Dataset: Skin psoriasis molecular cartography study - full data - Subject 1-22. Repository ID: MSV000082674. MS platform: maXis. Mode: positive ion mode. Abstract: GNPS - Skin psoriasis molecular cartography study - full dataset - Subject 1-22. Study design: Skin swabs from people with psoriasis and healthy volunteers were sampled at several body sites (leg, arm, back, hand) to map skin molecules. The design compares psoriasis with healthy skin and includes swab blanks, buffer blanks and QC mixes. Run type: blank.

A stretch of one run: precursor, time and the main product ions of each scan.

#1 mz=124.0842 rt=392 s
123.0887 Th, 8 | 124.0368 Th, 12 | 124.0881 Th, 100

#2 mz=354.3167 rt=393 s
96.0127 Th, 6 | 107.0548 Th, 9 | 108.0464 Th, 6 | 127.0922 Th, 6 | 167.1244 Th, 6 | 167.1766 Th, 6 | 194.0141 Th, 6 | 200.0543 Th, 8 | 200.1326 Th, 9 | 218.2042 Th, 8 | 231.1492 Th, 6 | 249.8728 Th, 4 | 281.0946 Th, 9 | 311.0169 Th, 5 | 313.2004 Th, 5 | 313.2921 Th, 35 | 314.3053 Th, 4 | 331.2644 Th, 5 | 331.3021 Th, 81 | 332.3025 Th, 19 | 352.2101 Th, 7 | 354.3204 Th, 100

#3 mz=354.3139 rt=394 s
82.9415 Th, 6 | 86.0547 Th, 4 | 95.0201 Th, 13 | 95.0887 Th, 16 | 103.0766 Th, 8 | 103.0997 Th, 4 | 117.0740 Th, 12 | 127.1169 Th, 11 | 131.0923 Th, 13 | 191.1474 Th, 10 | 203.1486 Th, 8 | 268.9973 Th, 9 | 295.2170 Th, 8 | 313.2961 Th, 11 | 329.2948 Th, 6 | 331.1613 Th, 15 | 331.3009 Th, 89 | 332.3065 Th, 21 | 333.3022 Th, 12 | 349.3209 Th, 20 | 352.2115 Th, 8 | 354.3172 Th, 100

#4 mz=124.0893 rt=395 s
117.9606 Th, 2 | 124.0878 Th, 100

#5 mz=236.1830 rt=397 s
86.0950 Th, 100 | 159.1248 Th, 14 | 236.1857 Th, 98

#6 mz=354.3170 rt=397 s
101.0448 Th, 9 | 117.0731 Th, 7 | 122.0703 Th, 7 | 129.0697 Th, 9 | 131.0885 Th, 7 | 147.0872 Th, 11 | 167.1109 Th, 4 | 230.1418 Th, 9 | 243.2181 Th, 6 | 294.2084 Th, 12 | 295.1349 Th, 10 | 297.9984 Th, 7 | 313.2991 Th, 31 | 314.2977 Th, 6 | 331.3041 Th, 100 | 332.3124 Th, 18 | 337.2266 Th, 13 | 349.3124 Th, 9

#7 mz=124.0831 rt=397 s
124.0357 Th, 17 | 124.0859 Th, 100

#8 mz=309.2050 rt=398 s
221.0750 Th, 13 | 250.2158 Th, 14 | 252.2290 Th, 5 | 252.9253 Th, 13 | 269.2838 Th, 21 | 293.1436 Th, 12 | 307.2122 Th, 9 | 309.2017 Th, 100

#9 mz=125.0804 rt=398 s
124.0850 Th, 100 | 125.0304 Th, 16 | 125.0738 Th, 14 | 125.0890 Th, 15

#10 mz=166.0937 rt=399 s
82.0244 Th, 10 | 120.0856 Th, 17 | 124.0846 Th, 40 | 125.0888 Th, 12 | 166.0958 Th, 100

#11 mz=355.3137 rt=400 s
80.9445 Th, 5 | 87.0260 Th, 7 | 95.0163 Th, 12 | 113.0739 Th, 8 | 122.0643 Th, 5 | 138.0887 Th, 6 | 150.9738 Th, 4 | 181.1962 Th, 4 | 225.0784 Th, 6 | 230.1360 Th, 5 | 255.1488 Th, 6 | 257.2275 Th, 5 | 258.2409 Th, 5 | 266.8192 Th, 5 | 288.8291 Th, 5 | 289.1646 Th, 6 | 313.2917 Th, 18 | 331.3013 Th, 100 | 332.3072 Th, 17 | 339.1855 Th, 5 | 349.3011 Th, 6 | 353.2740 Th, 6

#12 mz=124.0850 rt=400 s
90.9462 Th, 5 | 124.0863 Th, 100

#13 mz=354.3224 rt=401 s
77.0071 Th, 8 | 115.0536 Th, 3 | 117.0735 Th, 8 | 127.0966 Th, 10 | 147.0820 Th, 9 | 150.0970 Th, 8 | 229.0861 Th, 5 | 230.1396 Th, 8 | 244.1706 Th, 4 | 251.9830 Th, 6 | 253.2943 Th, 6 | 254.1431 Th, 4 | 254.2430 Th, 5 | 295.2927 Th, 5 | 296.8633 Th, 6 | 313.2836 Th, 5 | 314.2935 Th, 9 | 317.1346 Th, 5 | 331.3022 Th, 100 | 332.3049 Th, 35 | 349.3192 Th, 3 | 354.3176 Th, 93

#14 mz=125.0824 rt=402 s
124.0349 Th, 10 | 124.0864 Th, 100 | 125.0376 Th, 34 | 125.0814 Th, 67

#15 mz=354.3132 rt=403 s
99.0630 Th, 11 | 111.0607 Th, 14 | 113.0744 Th, 10 | 131.0842 Th, 15 | 132.0946 Th, 14 | 147.0806 Th, 20 | 168.0442 Th, 13 | 219.9336 Th, 4 | 230.1403 Th, 13 | 241.0484 Th, 11 | 271.2440 Th, 14 | 301.1432 Th, 11 | 312.1612 Th, 7 | 313.2872 Th, 12 | 331.3000 Th, 100 | 331.3716 Th, 3 | 332.3075 Th, 30 | 336.3228 Th, 8 | 349.3340 Th, 7 | 350.3068 Th, 8 | 352.2827 Th, 9

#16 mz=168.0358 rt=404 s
121.0754 Th, 15 | 151.0110 Th, 46 | 168.0363 Th, 100

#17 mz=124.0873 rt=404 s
115.9688 Th, 7 | 124.0857 Th, 100

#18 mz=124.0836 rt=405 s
123.0431 Th, 4 | 123.0781 Th, 5 | 124.0377 Th, 25 | 124.0884 Th, 100

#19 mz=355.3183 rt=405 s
95.0150 Th, 16 | 99.0651 Th, 13 | 121.0690 Th, 11 | 131.0824 Th, 18 | 132.0778 Th, 15 | 135.0787 Th, 12 | 152.0047 Th, 17 | 163.1095 Th, 11 | 165.1255 Th, 18 | 213.1482 Th, 16 | 225.2046 Th, 15 | 230.1426 Th, 21 | 294.8822 Th, 11 | 295.2770 Th, 14 | 296.8864 Th, 13 | 313.2837 Th, 13 | 331.3014 Th, 100 | 332.3044 Th, 16 | 349.3045 Th, 16 | 350.4049 Th, 15 | 353.2694 Th, 11 | 355.3167 Th, 30

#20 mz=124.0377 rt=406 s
123.0909 Th, 7 | 124.0358 Th, 54 | 124.0865 Th, 100 | 124.4448 Th, 3

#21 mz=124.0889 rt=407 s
123.0927 Th, 14 | 124.0393 Th, 45 | 124.0866 Th, 100

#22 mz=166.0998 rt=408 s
107.9659 Th, 24 | 124.0448 Th, 20 | 124.0873 Th, 58 | 166.0973 Th, 100

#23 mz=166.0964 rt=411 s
80.9496 Th, 48 | 124.0861 Th, 88 | 149.0767 Th, 20 | 162.0068 Th, 15 | 166.0992 Th, 100

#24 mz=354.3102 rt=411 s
115.0533 Th, 5 | 131.0908 Th, 6 | 135.0860 Th, 4 | 136.0590 Th, 6 | 143.0593 Th, 8 | 149.1130 Th, 3 | 172.0611 Th, 9 | 175.0414 Th, 6 | 234.0242 Th, 4 | 245.2284 Th, 6 | 247.2493 Th, 6 | 250.8061 Th, 6 | 295.2838 Th, 5 | 313.2023 Th, 5 | 313.2839 Th, 11 | 314.2937 Th, 11 | 331.2996 Th, 100 | 332.3007 Th, 34 | 333.2958 Th, 11 | 336.0113 Th, 4 | 349.3075 Th, 6 | 350.3141 Th, 4

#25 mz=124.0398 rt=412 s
116.9719 Th, 100 | 124.0378 Th, 91

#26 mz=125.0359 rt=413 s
98.0807 Th, 32 | 125.0321 Th, 100

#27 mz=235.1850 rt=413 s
86.0967 Th, 100 | 168.9476 Th, 19 | 193.9446 Th, 81 | 211.9598 Th, 43 | 212.9544 Th, 30 | 216.9628 Th, 49

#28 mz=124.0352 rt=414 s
123.0940 Th, 3 | 124.0377 Th, 27 | 124.0868 Th, 100 | 124.1191 Th, 1

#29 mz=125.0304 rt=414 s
124.0373 Th, 50 | 124.0874 Th, 100 | 125.0329 Th, 6 | 125.0795 Th, 38

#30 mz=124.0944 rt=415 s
124.0365 Th, 33 | 124.0867 Th, 100

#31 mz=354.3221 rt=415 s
95.0136 Th, 5 | 97.0130 Th, 6 | 115.0744 Th, 4 | 117.0742 Th, 6 | 118.0692 Th, 5 | 118.9705 Th, 7 | 121.0647 Th, 5 | 122.0744 Th, 5 | 141.1055 Th, 5 | 147.0816 Th, 6 | 191.0283 Th, 5 | 210.0793 Th, 5 | 213.1269 Th, 6 | 252.8032 Th, 4 | 313.2922 Th, 22 | 314.3015 Th, 5 | 317.0669 Th, 5 | 331.3029 Th, 100 | 332.3035 Th, 12 | 333.3061 Th, 10 | 349.3130 Th, 15 | 350.3240 Th, 8

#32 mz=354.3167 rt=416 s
99.0622 Th, 15 | 101.0401 Th, 6 | 101.0592 Th, 10 | 126.0320 Th, 6 | 139.0611 Th, 11 | 139.1512 Th, 10 | 147.0887 Th, 19 | 171.1168 Th, 4 | 175.9785 Th, 10 | 191.1469 Th, 9 | 295.2854 Th, 3 | 312.1971 Th, 9 | 313.2937 Th, 13 | 313.9282 Th, 6 | 331.3022 Th, 100 | 332.3046 Th, 22 | 332.8637 Th, 2 | 349.3200 Th, 14 | 349.3816 Th, 3 | 351.3303 Th, 8

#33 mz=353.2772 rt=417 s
95.0513 Th, 18 | 97.0986 Th, 18 | 98.1015 Th, 16 | 99.0440 Th, 13 | 115.0578 Th, 12 | 117.0725 Th, 13 | 121.0697 Th, 16 | 127.0979 Th, 21 | 145.1017 Th, 21 | 148.0813 Th, 12 | 162.1020 Th, 14 | 163.0343 Th, 17 | 257.2332 Th, 16 | 291.0525 Th, 16 | 293.1661 Th, 14 | 313.2897 Th, 25 | 330.3227 Th, 12 | 331.3005 Th, 100 | 331.6832 Th, 13 | 332.2983 Th, 13 | 332.3158 Th, 12 | 349.3257 Th, 17

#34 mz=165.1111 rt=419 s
107.9680 Th, 31 | 122.9615 Th, 48 | 124.0459 Th, 46 | 124.0822 Th, 74 | 125.0730 Th, 58 | 148.0891 Th, 43 | 149.0145 Th, 52 | 165.1095 Th, 100

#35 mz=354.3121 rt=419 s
95.0184 Th, 3 | 112.1215 Th, 4 | 113.0744 Th, 3 | 117.0756 Th, 8 | 145.1023 Th, 5 | 147.0871 Th, 4 | 158.1086 Th, 4 | 164.9284 Th, 4 | 197.0835 Th, 4 | 224.0911 Th, 3 | 229.0991 Th, 4 | 241.2029 Th, 4 | 251.2868 Th, 5 | 295.1195 Th, 4 | 311.2943 Th, 4 | 313.2887 Th, 16 | 314.2935 Th, 7 | 331.3008 Th, 100 | 332.3051 Th, 32 | 333.3144 Th, 4 | 349.3209 Th, 6 | 354.3162 Th, 61

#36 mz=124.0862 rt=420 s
123.0930 Th, 4 | 124.0343 Th, 15 | 124.0555 Th, 4 | 124.0878 Th, 100

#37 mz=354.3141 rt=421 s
99.0643 Th, 12 | 101.0427 Th, 7 | 117.0730 Th, 12 | 137.0762 Th, 5 | 145.1111 Th, 8 | 147.0813 Th, 5 | 209.1624 Th, 5 | 212.1915 Th, 4 | 227.1088 Th, 5 | 245.2267 Th, 5 | 250.8051 Th, 6 | 253.2909 Th, 13 | 265.0999 Th, 6 | 295.1715 Th, 5 | 295.2783 Th, 6 | 313.2984 Th, 33 | 314.3068 Th, 7 | 315.2875 Th, 5 | 331.3047 Th, 100 | 332.3064 Th, 29 | 352.2436 Th, 5 | 354.3155 Th, 76

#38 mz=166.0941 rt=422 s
120.0767 Th, 4 | 124.0889 Th, 26 | 125.0869 Th, 8 | 144.0067 Th, 2 | 166.0958 Th, 100

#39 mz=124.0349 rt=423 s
107.0603 Th, 7 | 124.0361 Th, 100

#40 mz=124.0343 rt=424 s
120.9639 Th, 10 | 124.0352 Th, 100

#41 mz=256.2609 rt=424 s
130.1169 Th, 86 | 143.0999 Th, 100 | 199.0917 Th, 49 | 215.0754 Th, 64

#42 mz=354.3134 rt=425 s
99.0661 Th, 5 | 113.0779 Th, 5 | 131.0834 Th, 8 | 147.0812 Th, 5 | 153.1695 Th, 5 | 161.0963 Th, 5 | 168.0323 Th, 5 | 188.1045 Th, 7 | 205.1421 Th, 7 | 230.1404 Th, 6 | 250.0692 Th, 5 | 255.2492 Th, 6 | 280.2163 Th, 6 | 295.2853 Th, 7 | 296.2791 Th, 5 | 313.2911 Th, 19 | 315.2830 Th, 5 | 331.3013 Th, 100 | 332.3091 Th, 25 | 333.2915 Th, 9 | 349.3165 Th, 14 | 354.3137 Th, 86

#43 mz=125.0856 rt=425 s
83.0648 Th, 94 | 98.9608 Th, 100

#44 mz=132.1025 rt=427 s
86.0968 Th, 64 | 132.1012 Th, 100

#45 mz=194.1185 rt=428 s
167.0702 Th, 16 | 194.1199 Th, 100

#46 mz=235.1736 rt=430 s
86.0975 Th, 100 | 175.1248 Th, 58 | 212.9438 Th, 47

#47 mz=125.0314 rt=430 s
124.0340 Th, 20 | 124.0861 Th, 100 | 125.0375 Th, 12 | 125.0828 Th, 40

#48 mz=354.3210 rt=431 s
121.0674 Th, 3 | 131.0878 Th, 4 | 141.1059 Th, 4 | 175.1323 Th, 6 | 232.1038 Th, 3 | 245.2328 Th, 3 | 247.2177 Th, 5 | 278.1253 Th, 3 | 281.1136 Th, 4 | 288.2506 Th, 4 | 295.2640 Th, 6 | 301.2552 Th, 5 | 311.0081 Th, 3 | 311.3029 Th, 4 | 313.2921 Th, 18 | 314.3001 Th, 8 | 320.2984 Th, 5 | 331.3013 Th, 100 | 332.3092 Th, 11 | 349.3118 Th, 7 | 352.2212 Th, 7 | 354.3191 Th, 69

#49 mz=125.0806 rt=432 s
84.9597 Th, 100

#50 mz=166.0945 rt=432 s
85.0398 Th, 10 | 124.0879 Th, 17 | 125.0814 Th, 10 | 135.0801 Th, 7 | 148.0863 Th, 7 | 166.0965 Th, 100

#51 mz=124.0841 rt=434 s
82.9474 Th, 2 | 124.0856 Th, 100

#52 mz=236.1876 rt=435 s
123.1213 Th, 85 | 124.0342 Th, 32 | 149.0987 Th, 58 | 236.1886 Th, 100

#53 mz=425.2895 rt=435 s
196.9457 Th, 15 | 211.0759 Th, 14 | 217.1407 Th, 13 | 323.1453 Th, 14 | 324.3311 Th, 32 | 422.9771 Th, 13 | 425.2889 Th, 100

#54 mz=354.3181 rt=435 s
95.0177 Th, 7 | 99.0631 Th, 11 | 126.1359 Th, 5 | 129.0738 Th, 6 | 131.0878 Th, 5 | 167.1229 Th, 5 | 203.1492 Th, 5 | 209.0818 Th, 5 | 245.2315 Th, 7 | 253.2917 Th, 5 | 268.1532 Th, 4 | 283.2504 Th, 6 | 290.9194 Th, 5 | 302.2592 Th, 8 | 313.2950 Th, 26 | 314.2899 Th, 7 | 331.3004 Th, 81 | 332.3059 Th, 18 | 333.2052 Th, 5 | 333.3001 Th, 8 | 349.3090 Th, 11 | 354.3157 Th, 100

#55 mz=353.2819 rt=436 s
95.0882 Th, 8 | 101.0617 Th, 3 | 117.0759 Th, 11 | 127.0928 Th, 11 | 131.0887 Th, 46 | 149.1001 Th, 13 | 167.1253 Th, 9 | 175.1478 Th, 17 | 229.1058 Th, 14 | 244.1059 Th, 9 | 253.2741 Th, 8 | 267.1403 Th, 9 | 281.1414 Th, 9 | 295.2770 Th, 8 | 313.2948 Th, 24 | 316.9991 Th, 9 | 331.3042 Th, 100 | 332.3114 Th, 61 | 349.3155 Th, 15

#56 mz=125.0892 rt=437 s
124.0885 Th, 100 | 125.0772 Th, 46 | 125.5016 Th, 4

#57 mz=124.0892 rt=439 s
114.9613 Th, 8 | 124.0866 Th, 100

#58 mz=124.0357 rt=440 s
84.0445 Th, 35 | 124.0396 Th, 100

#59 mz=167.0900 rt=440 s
82.0274 Th, 47 | 124.0897 Th, 100 | 125.0752 Th, 14 | 126.0757 Th, 44 | 151.0071 Th, 53

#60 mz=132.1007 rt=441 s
86.0949 Th, 15 | 87.0417 Th, 22 | 132.1016 Th, 100

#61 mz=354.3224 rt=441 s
77.0036 Th, 4 | 95.0167 Th, 7 | 97.0166 Th, 4 | 111.1217 Th, 4 | 115.0532 Th, 3 | 117.0738 Th, 7 | 123.0409 Th, 3 | 131.0898 Th, 3 | 147.0859 Th, 6 | 181.1951 Th, 3 | 230.1329 Th, 4 | 282.1346 Th, 3 | 295.2822 Th, 4 | 296.3023 Th, 4 | 313.2917 Th, 25 | 314.2964 Th, 8 | 331.3018 Th, 100 | 332.3063 Th, 24 | 333.3036 Th, 10 | 349.3159 Th, 8 | 350.3241 Th, 5 | 354.3205 Th, 75

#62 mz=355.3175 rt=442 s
93.0317 Th, 8 | 95.0160 Th, 7 | 99.0640 Th, 5 | 101.0396 Th, 4 | 102.0557 Th, 4 | 113.0794 Th, 6 | 117.0730 Th, 6 | 127.0923 Th, 5 | 131.0875 Th, 6 | 138.0646 Th, 4 | 147.0758 Th, 4 | 149.1018 Th, 5 | 293.2658 Th, 4 | 313.2903 Th, 39 | 331.3053 Th, 100 | 332.2988 Th, 19 | 333.3061 Th, 9 | 338.1243 Th, 4 | 349.3122 Th, 8 | 350.3181 Th, 5 | 353.2855 Th, 11 | 355.3215 Th, 18

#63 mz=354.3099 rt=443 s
79.0205 Th, 5 | 99.0586 Th, 11 | 101.0409 Th, 5 | 107.0516 Th, 5 | 117.0724 Th, 12 | 131.0885 Th, 14 | 147.0725 Th, 8 | 149.0265 Th, 5 | 150.1342 Th, 6 | 251.2712 Th, 5 | 253.2842 Th, 6 | 261.2312 Th, 5 | 262.1820 Th, 5 | 293.2576 Th, 8 | 295.2719 Th, 7 | 313.2919 Th, 23 | 329.2886 Th, 5 | 331.3015 Th, 100 | 332.3060 Th, 8 | 333.3106 Th, 12 | 349.3148 Th, 16 | 351.3147 Th, 5
